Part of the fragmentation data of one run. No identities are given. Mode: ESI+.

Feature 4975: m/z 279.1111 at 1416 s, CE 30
mass_to_charge = [57.0707, 98.9756, 104.9925, 116.9860, 149.0231, 167.0335, 177.0065];
h = [235, 29, 35, 16, 1000, 21, 18];

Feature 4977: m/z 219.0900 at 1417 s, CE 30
mass_to_charge = [98.9756, 116.9860, 134.9963, 140.0016, 153.0069, 158.0121, 158.9961, 159.0326, 177.0065, 177.0426, 195.0171];
h = [1000, 671, 313, 34, 24, 21, 18, 12, 159, 47, 40];

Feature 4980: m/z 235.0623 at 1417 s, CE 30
mass_to_charge = [90.9481, 101.0600, 114.9471, 130.9793, 132.9582, 132.9793, 133.9604, 149.9606, 150.9687, 152.9697, 155.9738, 161.0295, 167.9715, 168.9787, 173.9849, 174.9682, 174.9904, 175.0046, 191.9711, 192.9790, 192.9993, 193.0141];
h = [19, 18, 23, 11, 1000, 19, 13, 20, 944, 16, 45, 11, 10, 18, 19, 61, 11, 72, 12, 155, 30, 48];

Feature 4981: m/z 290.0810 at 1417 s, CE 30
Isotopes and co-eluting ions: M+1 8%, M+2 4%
mass_to_charge = [61.0338, 62.0757, 78.8713, 97.0371, 104.9926, 130.8911, 145.8903, 145.9662, 163.9776, 169.9668, 172.9901, 187.9765, 205.9873, 228.0079, 230.0243, 246.0187, 248.0342];
h = [14, 15, 15, 29, 25, 19, 15, 39, 31, 25, 20, 281, 1000, 26, 30, 139, 181];

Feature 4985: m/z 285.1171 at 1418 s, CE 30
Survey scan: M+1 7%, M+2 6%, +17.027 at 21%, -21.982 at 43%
mass_to_charge = [97.0345, 98.9758, 116.9662, 140.9659, 156.9982, 158.9765, 159.0122, 183.0122, 199.0441, 201.0231, 201.0598, 241.0903, 243.0708, 243.1048, 261.0306];
h = [34, 45, 176, 152, 28, 1000, 140, 37, 73, 216, 67, 45, 271, 51, 92];

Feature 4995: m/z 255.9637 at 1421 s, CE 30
mass_to_charge = [65.9628, 89.0602, 97.0388, 111.9229, 133.0863, 239.1485];
h = [277, 1000, 409, 291, 870, 940];

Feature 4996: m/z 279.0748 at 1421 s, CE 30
mass_to_charge = [57.0707, 98.9757, 104.9925, 116.9861, 149.0231, 167.0335, 177.0069];
h = [245, 30, 38, 18, 1000, 21, 26];

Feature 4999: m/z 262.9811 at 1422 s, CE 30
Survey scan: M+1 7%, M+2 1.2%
mass_to_charge = [98.9757, 104.9926, 116.9859, 119.0190, 161.0288, 161.0659, 179.0395, 180.9787, 198.9893, 262.9806];
h = [103, 1000, 42, 19, 28, 23, 13, 23, 11, 57];

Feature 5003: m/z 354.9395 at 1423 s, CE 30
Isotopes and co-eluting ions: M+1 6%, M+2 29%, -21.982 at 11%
mass_to_charge = [63.4023, 72.8437, 72.8493, 72.8528, 97.0380, 100.4369, 112.4809, 119.7971, 160.6829, 177.6690, 180.9779, 184.5137, 198.9890];
h = [148, 217, 355, 269, 281, 167, 143, 135, 151, 156, 1000, 162, 984];

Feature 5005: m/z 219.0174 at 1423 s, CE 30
mass_to_charge = [98.9757, 116.9860, 134.9963, 140.0017, 153.0068, 158.0123, 158.9960, 159.0324, 177.0066, 177.0427, 195.0172];
h = [1000, 678, 315, 35, 28, 22, 19, 11, 158, 48, 41];

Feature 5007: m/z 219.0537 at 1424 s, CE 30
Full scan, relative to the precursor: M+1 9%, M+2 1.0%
mass_to_charge = [98.9757, 116.9860, 134.9964, 140.0018, 158.9962, 159.0327, 177.0066, 177.0429, 195.0173];
h = [1000, 457, 126, 17, 25, 12, 119, 30, 30];

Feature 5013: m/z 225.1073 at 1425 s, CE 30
mass_to_charge = [72.0512, 99.0035, 102.1282, 104.9926, 123.0033, 141.0136, 146.0191, 155.0294, 158.9765, 159.0237, 163.0178, 164.0294, 165.0136, 181.0283, 183.0241, 183.0605, 225.1092];
h = [25, 11, 18, 17, 156, 1000, 13, 11, 53, 23, 39, 31, 15, 24, 144, 16, 19];

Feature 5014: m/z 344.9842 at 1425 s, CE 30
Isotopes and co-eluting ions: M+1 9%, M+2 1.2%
mass_to_charge = [96.9910, 97.0360, 104.9926, 110.1085, 180.9783, 198.9891, 199.2054, 241.1740, 261.0304, 262.9809, 302.9365, 344.9830];
h = [26, 51, 1000, 28, 121, 74, 25, 28, 66, 640, 34, 132];

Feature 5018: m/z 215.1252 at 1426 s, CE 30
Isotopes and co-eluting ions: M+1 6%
mass_to_charge = [74.0969, 97.0356, 109.9253, 116.0523, 182.9685, 200.9803, 215.1249];
h = [49, 21, 13, 19, 15, 17, 1000];

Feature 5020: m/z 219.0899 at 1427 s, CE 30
mass_to_charge = [98.9756, 116.9860, 134.9963, 140.0017, 153.0067, 158.0122, 158.9961, 159.0323, 177.0065, 177.0427, 195.0172];
h = [1000, 668, 308, 30, 25, 20, 19, 12, 160, 52, 39];

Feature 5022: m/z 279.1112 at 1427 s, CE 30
mass_to_charge = [57.0706, 98.9756, 104.9926, 116.9860, 149.0231, 167.0335, 177.0066];
h = [250, 32, 38, 15, 1000, 21, 24];

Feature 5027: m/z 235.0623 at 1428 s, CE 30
mass_to_charge = [72.9376, 90.9481, 101.0603, 114.9472, 121.0076, 132.9581, 132.9793, 133.9599, 149.9615, 150.9686, 152.9695, 155.9737, 168.9789, 173.9848, 174.9683, 175.0044, 192.9789, 192.9990, 193.0149];
h = [11, 17, 22, 21, 13, 1000, 16, 15, 24, 935, 17, 35, 19, 18, 69, 62, 153, 27, 60];

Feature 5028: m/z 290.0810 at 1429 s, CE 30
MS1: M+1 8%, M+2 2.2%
mass_to_charge = [75.0721, 122.1151, 145.9661, 163.9771, 169.9662, 187.9768, 198.9303, 205.9873, 228.0086, 230.0235, 246.0184, 248.0337, 286.3209];
h = [17, 21, 43, 33, 36, 321, 17, 1000, 26, 34, 178, 222, 19];

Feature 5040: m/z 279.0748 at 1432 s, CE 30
mass_to_charge = [57.0707, 98.9756, 104.9926, 116.9861, 149.0231, 167.0336, 177.0068];
h = [256, 30, 36, 19, 1000, 21, 24];

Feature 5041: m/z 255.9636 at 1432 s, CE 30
mass_to_charge = [53.8969, 89.0601, 97.0364, 133.0855, 239.1475, 255.9650];
h = [286, 1000, 700, 392, 956, 546];

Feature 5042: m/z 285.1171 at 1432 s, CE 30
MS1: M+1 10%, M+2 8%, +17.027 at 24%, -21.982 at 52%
mass_to_charge = [97.0353, 98.9760, 116.9662, 140.9657, 148.0534, 158.9765, 159.0131, 183.0129, 194.0662, 197.0280, 199.0441, 201.0233, 201.0625, 225.0614, 241.0914, 243.0702, 243.1072, 253.1075, 261.0301];
h = [48, 33, 196, 167, 30, 1000, 120, 33, 26, 39, 66, 282, 30, 40, 78, 305, 63, 27, 78];

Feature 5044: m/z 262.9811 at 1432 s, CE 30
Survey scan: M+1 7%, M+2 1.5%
mass_to_charge = [97.0359, 98.9757, 104.9926, 116.9858, 119.0190, 134.9966, 161.0294, 161.0659, 179.0395, 180.9780, 198.9887, 238.9810, 262.9806];
h = [11, 94, 1000, 45, 33, 15, 36, 27, 27, 18, 16, 12, 59];

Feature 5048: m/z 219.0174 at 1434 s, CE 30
mass_to_charge = [98.9757, 116.9860, 134.9963, 140.0016, 153.0068, 158.0122, 158.9962, 159.0325, 177.0066, 177.0427, 195.0172];
h = [1000, 678, 318, 30, 26, 18, 19, 13, 169, 49, 41];

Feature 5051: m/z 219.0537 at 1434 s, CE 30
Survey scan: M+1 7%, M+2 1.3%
mass_to_charge = [98.9757, 116.9860, 134.9963, 140.0016, 153.0068, 158.0121, 158.9960, 159.0326, 177.0066, 177.0426, 195.0171];
h = [1000, 685, 313, 30, 23, 19, 18, 13, 164, 48, 38];

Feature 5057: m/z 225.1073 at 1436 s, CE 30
mass_to_charge = [72.0063, 102.1282, 104.9925, 123.0033, 141.0136, 158.9764, 159.0237, 163.0180, 164.0296, 165.0135, 181.0283, 183.0240, 183.0599, 225.1100];
h = [17, 22, 18, 164, 1000, 41, 21, 39, 33, 17, 33, 142, 19, 15];

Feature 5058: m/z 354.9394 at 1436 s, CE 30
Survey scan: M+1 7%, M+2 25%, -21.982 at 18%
mass_to_charge = [97.0366, 128.0456, 180.9779, 198.9883, 288.9235];
h = [340, 196, 1000, 878, 215];

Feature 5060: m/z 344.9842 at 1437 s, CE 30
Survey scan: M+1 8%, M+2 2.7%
mass_to_charge = [97.0374, 97.8772, 98.9754, 104.9926, 139.1303, 180.8483, 180.9777, 198.9883, 243.0212, 247.0282, 261.0302, 262.9809, 302.9374, 302.9707, 344.9835];
h = [83, 26, 27, 1000, 24, 28, 181, 77, 31, 29, 96, 671, 41, 39, 126];

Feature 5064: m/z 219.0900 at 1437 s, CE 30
mass_to_charge = [98.9757, 116.9860, 134.9963, 140.0016, 153.0068, 158.0122, 158.9960, 159.0325, 177.0066, 177.0427, 195.0172];
h = [1000, 683, 322, 30, 24, 20, 16, 14, 160, 47, 39];

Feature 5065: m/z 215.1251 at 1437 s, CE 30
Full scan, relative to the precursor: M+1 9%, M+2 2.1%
mass_to_charge = [74.0971, 95.0861, 97.0379, 146.9742, 215.1250];
h = [88, 17, 24, 15, 1000];

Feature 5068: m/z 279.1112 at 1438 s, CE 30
mass_to_charge = [57.0707, 98.9757, 104.9926, 116.9860, 149.0231, 167.0336, 177.0068];
h = [242, 35, 36, 20, 1000, 22, 30];

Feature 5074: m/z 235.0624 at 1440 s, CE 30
mass_to_charge = [90.9481, 101.0601, 114.9478, 132.9582, 132.9793, 133.9601, 149.9608, 150.9687, 152.9697, 155.9742, 168.9782, 173.9845, 174.9684, 175.0047, 191.9714, 192.9790, 192.9989, 193.0148];
h = [20, 22, 18, 1000, 18, 12, 19, 899, 12, 36, 14, 18, 70, 70, 12, 145, 24, 55];

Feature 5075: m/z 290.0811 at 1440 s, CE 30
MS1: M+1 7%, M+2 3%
mass_to_charge = [97.0346, 127.9557, 145.9668, 163.9762, 169.9675, 187.9766, 205.9875, 228.0074, 230.0226, 246.0190, 248.0338];
h = [21, 18, 59, 43, 21, 280, 1000, 34, 40, 157, 189];

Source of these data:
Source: Mus musculus
Instrument: Thermo Q Exactive Plus Orbitrap
Sample: time: 48 hours after transfection; material: Neuro2A cells; method: positive ionization, reversed phase lipidomics; strain: N2A Piezo1 knockout cell line; chromatography: Reversed phase; Agilent InfinityLab Poroshell 120 EC-C18 (100 x 3mm,2.7um)
Dataset: Analysis of lipid profiles of N2A-Pz1-KO cells expressing tdTOMATO-vector (mock), TMEM120A, or TMEM120B
